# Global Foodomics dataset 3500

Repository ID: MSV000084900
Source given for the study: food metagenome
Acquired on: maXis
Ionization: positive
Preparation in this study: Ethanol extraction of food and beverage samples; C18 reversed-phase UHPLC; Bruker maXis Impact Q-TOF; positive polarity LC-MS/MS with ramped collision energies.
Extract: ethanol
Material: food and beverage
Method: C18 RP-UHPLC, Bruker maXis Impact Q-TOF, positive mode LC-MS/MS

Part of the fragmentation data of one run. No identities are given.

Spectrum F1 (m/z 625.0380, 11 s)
622.0290[1.00]
623.0319[0.18]
540.0059[0.12]
477.9910[0.05]
558.0179[0.04]
475.9940[0.03]
393.9711[0.02]
455.9877[0.02]
415.9724[0.02]
413.9774[0.02]
541.0081[0.02]
331.9544[0.01]

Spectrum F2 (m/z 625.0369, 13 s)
622.0287[1.00]
623.0316[0.19]
540.0062[0.13]
477.9899[0.06]
558.0176[0.04]
475.9936[0.04]
393.9717[0.03]
455.9890[0.03]
413.9764[0.02]
415.9738[0.02]
541.0092[0.02]
331.9538[0.02]
351.9610[0.01]
289.9436[0.01]

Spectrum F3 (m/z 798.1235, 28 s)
160.0755[1.00]
177.1019[0.15]
622.0291[0.14]
161.0786[0.11]
178.1045[0.02]
623.0316[0.02]

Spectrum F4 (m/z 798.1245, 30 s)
160.0757[1.00]
177.1022[0.15]
622.0286[0.13]
161.0788[0.12]
178.1055[0.02]
623.0342[0.02]

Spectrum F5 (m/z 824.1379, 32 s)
203.1180[1.00]
186.0914[0.89]
174.0921[0.33]
204.1205[0.15]
187.0957[0.12]
622.0275[0.08]
160.0764[0.06]
175.0954[0.05]
203.0518[0.04]
644.0093[0.02]
437.0190[0.02]
623.0334[0.01]
161.0783[0.01]
171.0674[0.01]
159.0713[0.01]

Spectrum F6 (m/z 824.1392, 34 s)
186.0916[1.00]
203.1181[0.97]
174.0916[0.31]
204.1216[0.14]
187.0944[0.12]
160.0752[0.06]
622.0289[0.05]
203.0513[0.03]
175.0951[0.03]
205.1238[0.01]
303.1055[0.01]
644.0046[0.01]

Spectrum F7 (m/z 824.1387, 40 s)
186.0914[1.00]
203.1178[0.95]
174.0915[0.34]
187.0943[0.16]
204.1204[0.13]
160.0754[0.06]
203.0526[0.06]
622.0278[0.05]
175.0942[0.04]
644.0112[0.02]
161.0798[0.01]
623.0302[0.01]
205.1233[0.01]

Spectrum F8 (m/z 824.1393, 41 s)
186.0914[1.00]
203.1182[0.87]
174.0915[0.33]
204.1208[0.13]
187.0947[0.11]
160.0764[0.05]
175.0942[0.05]
622.0276[0.04]
203.0531[0.03]
644.0114[0.02]
159.0702[0.01]

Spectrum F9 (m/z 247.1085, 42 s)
200.0717[1.00]
172.0749[0.60]
184.0755[0.34]
218.0824[0.28]
185.0813[0.10]
219.0864[0.09]
230.0761[0.09]
212.0707[0.08]
143.1165[0.07]
156.0792[0.06]
160.0749[0.05]

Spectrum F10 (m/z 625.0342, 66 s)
622.0287[1.00]
623.0319[0.17]
540.0063[0.11]
477.9901[0.04]
558.0172[0.04]
475.9945[0.03]
393.9701[0.02]
455.9864[0.02]
541.0092[0.02]
413.9768[0.02]
415.9731[0.01]
331.9540[0.01]
351.9596[0.01]

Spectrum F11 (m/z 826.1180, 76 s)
622.0285[1.00]
188.0705[0.32]
205.0983[0.18]
623.0312[0.10]
203.0524[0.08]
189.0763[0.06]
206.1010[0.04]
644.0060[0.04]
624.0277[0.02]
540.0079[0.02]
186.0924[0.02]
645.0042[0.02]
243.0508[0.01]
478.0001[0.01]

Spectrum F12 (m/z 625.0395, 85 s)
622.0291[1.00]
623.0322[0.18]
540.0068[0.11]
477.9897[0.04]
558.0172[0.04]
393.9706[0.02]
475.9949[0.02]
455.9872[0.02]
413.9774[0.01]
415.9730[0.01]
541.0085[0.01]
331.9549[0.01]

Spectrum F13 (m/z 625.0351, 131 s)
622.0286[1.00]
623.0317[0.18]
540.0063[0.11]
477.9892[0.04]
558.0162[0.04]
475.9926[0.03]
393.9708[0.02]
455.9885[0.02]
413.9780[0.02]
541.0090[0.02]
415.9728[0.02]
331.9530[0.02]

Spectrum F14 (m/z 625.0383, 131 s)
622.0284[1.00]
623.0309[0.17]
540.0060[0.12]
477.9897[0.05]
558.0167[0.04]
393.9711[0.03]
475.9940[0.03]
455.9872[0.02]
415.9728[0.02]
413.9772[0.02]
541.0078[0.02]
331.9551[0.02]
351.9611[0.01]

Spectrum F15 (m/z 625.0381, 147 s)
622.0288[1.00]
623.0311[0.18]
540.0060[0.11]
558.0165[0.04]
477.9903[0.04]
393.9705[0.03]
475.9947[0.02]
455.9875[0.02]
541.0079[0.02]
415.9731[0.02]
413.9774[0.02]
331.9539[0.01]

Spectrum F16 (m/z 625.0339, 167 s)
622.0287[1.00]
623.0314[0.17]
540.0065[0.11]
477.9886[0.04]
558.0164[0.04]
475.9943[0.02]
393.9711[0.02]
455.9877[0.02]
541.0076[0.02]
331.9543[0.02]
413.9776[0.02]
415.9730[0.01]

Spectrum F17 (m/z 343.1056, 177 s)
163.0389[1.00]
147.0432[0.36]
145.0291[0.15]
135.0453[0.12]
164.0419[0.10]
117.0337[0.06]
165.0521[0.05]
148.0490[0.04]
119.0487[0.04]
181.0499[0.04]
85.0288[0.03]
107.0487[0.03]
86.0972[0.03]

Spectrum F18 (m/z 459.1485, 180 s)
347.0952[1.00]
459.1470[0.44]
348.0979[0.12]
365.0533[0.08]
136.0772[0.07]
214.0821[0.06]
147.0439[0.05]
373.1665[0.05]
203.0559[0.05]
217.1185[0.05]
280.1194[0.04]
259.0723[0.04]
374.1814[0.04]
366.0565[0.04]

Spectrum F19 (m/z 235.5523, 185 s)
163.0394[1.00]
124.9914[0.40]
135.0446[0.35]
145.0277[0.23]
117.0331[0.20]
213.0084[0.16]
167.0020[0.15]
89.0381[0.11]
146.0327[0.10]
231.0162[0.09]
143.0018[0.08]
164.0391[0.08]
185.0105[0.06]
170.9978[0.06]
187.0248[0.05]
118.0377[0.05]
107.0493[0.05]
94.9841[0.05]
110.9751[0.05]
139.0085[0.04]
151.0040[0.04]
200.9842[0.04]

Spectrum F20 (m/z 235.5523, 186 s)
163.0391[1.00]
135.0437[0.34]
145.0282[0.25]
124.9919[0.22]
89.0398[0.20]
143.0016[0.16]
231.0172[0.13]
117.0329[0.12]
167.0000[0.12]
185.0099[0.11]
213.0044[0.08]
152.9889[0.08]
164.0418[0.07]
161.0094[0.07]
203.0247[0.06]
136.0473[0.06]
151.0081[0.06]
169.0210[0.05]
107.0481[0.05]
218.9923[0.05]
146.0316[0.05]
189.0064[0.05]

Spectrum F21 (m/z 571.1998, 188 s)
297.0950[1.00]
185.0420[0.26]
298.0972[0.16]
135.0403[0.06]
299.0986[0.02]
377.0878[0.01]
186.0458[0.01]

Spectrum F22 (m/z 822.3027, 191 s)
177.0551[1.00]
498.1964[0.12]
178.0585[0.12]
142.0859[0.10]
822.3060[0.10]
339.1105[0.10]
160.0964[0.10]
321.0997[0.07]
145.0298[0.05]
117.0339[0.03]
203.0541[0.03]
125.0590[0.03]
195.0644[0.03]
145.0478[0.02]
480.1838[0.02]
340.1119[0.02]
322.0990[0.02]
232.0974[0.02]
499.2042[0.02]
663.2053[0.02]
149.0606[0.02]
250.1068[0.02]

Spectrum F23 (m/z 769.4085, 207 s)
344.1820[1.00]
197.1286[0.57]
169.1338[0.41]
268.1672[0.40]
426.2357[0.38]
611.3400[0.27]
415.2193[0.27]
769.4048[0.23]
355.1988[0.20]
256.1296[0.17]
345.1859[0.15]
408.2240[0.11]
612.3398[0.11]
169.0960[0.09]
427.2375[0.09]
198.1309[0.08]
327.2030[0.07]
398.2423[0.07]
70.0643[0.07]
269.1686[0.07]
337.1885[0.07]
247.1320[0.06]

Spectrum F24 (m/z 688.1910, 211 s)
273.0743[1.00]
153.0179[0.61]
622.0281[0.17]
274.0801[0.12]
131.0026[0.09]
154.0206[0.05]
285.0589[0.05]
337.1926[0.05]

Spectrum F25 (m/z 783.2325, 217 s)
783.2322[1.00]
765.2227[0.30]
663.1859[0.11]
766.2225[0.09]
693.1951[0.06]
664.2007[0.06]
645.1830[0.06]
747.2164[0.05]
748.2253[0.04]
621.1737[0.04]
730.2078[0.03]
665.1916[0.03]
439.1520[0.03]
729.1888[0.03]
559.1126[0.02]
647.1935[0.02]
622.0364[0.02]
573.1525[0.02]

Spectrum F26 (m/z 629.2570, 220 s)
303.0503[1.00]
304.0536[0.19]
465.0989[0.13]
247.1082[0.12]
203.0812[0.07]
146.0599[0.06]
182.0819[0.06]
466.1070[0.06]
120.0808[0.06]
269.1161[0.06]
363.1292[0.05]
174.0878[0.04]
221.1293[0.04]
136.0774[0.04]
157.0628[0.04]
305.0529[0.03]
129.0654[0.03]
366.1368[0.03]
229.0939[0.03]
85.0305[0.02]
206.0846[0.02]
511.1865[0.02]

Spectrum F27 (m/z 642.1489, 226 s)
273.0754[1.00]
153.0174[0.40]
317.0674[0.20]
274.0825[0.14]
602.0291[0.11]
318.0729[0.05]
183.1474[0.04]

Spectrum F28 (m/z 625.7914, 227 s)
623.0312[1.00]
622.0286[0.50]
624.0342[0.18]
541.0085[0.10]
540.0066[0.09]
535.7595[0.07]
477.9906[0.05]
536.2629[0.05]
393.9709[0.04]
303.0508[0.04]
478.9894[0.04]
457.2076[0.03]
413.9769[0.03]
558.0200[0.03]
559.0225[0.03]
475.9931[0.03]
331.9571[0.02]
476.9964[0.02]
351.9632[0.02]
415.9787[0.02]
455.9885[0.02]
457.9848[0.02]

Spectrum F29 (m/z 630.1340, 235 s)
331.1007[1.00]
303.0500[0.48]
325.0313[0.18]
324.0253[0.16]
377.0204[0.12]
304.0533[0.10]
332.1010[0.10]
503.0478[0.09]
487.0845[0.09]
219.0163[0.08]
485.0403[0.07]
340.9975[0.07]
201.0072[0.07]
185.0114[0.07]
419.0266[0.07]
359.0107[0.06]
85.0289[0.06]
395.0280[0.06]
476.0766[0.06]
334.0628[0.06]
158.9956[0.04]
129.0542[0.04]

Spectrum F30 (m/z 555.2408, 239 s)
555.2420[1.00]
326.2057[0.32]
229.1542[0.19]
200.1411[0.09]
365.1024[0.07]
86.0975[0.06]
353.2165[0.04]
465.1443[0.03]
366.1193[0.03]
230.1555[0.03]
183.1112[0.03]
217.0786[0.03]
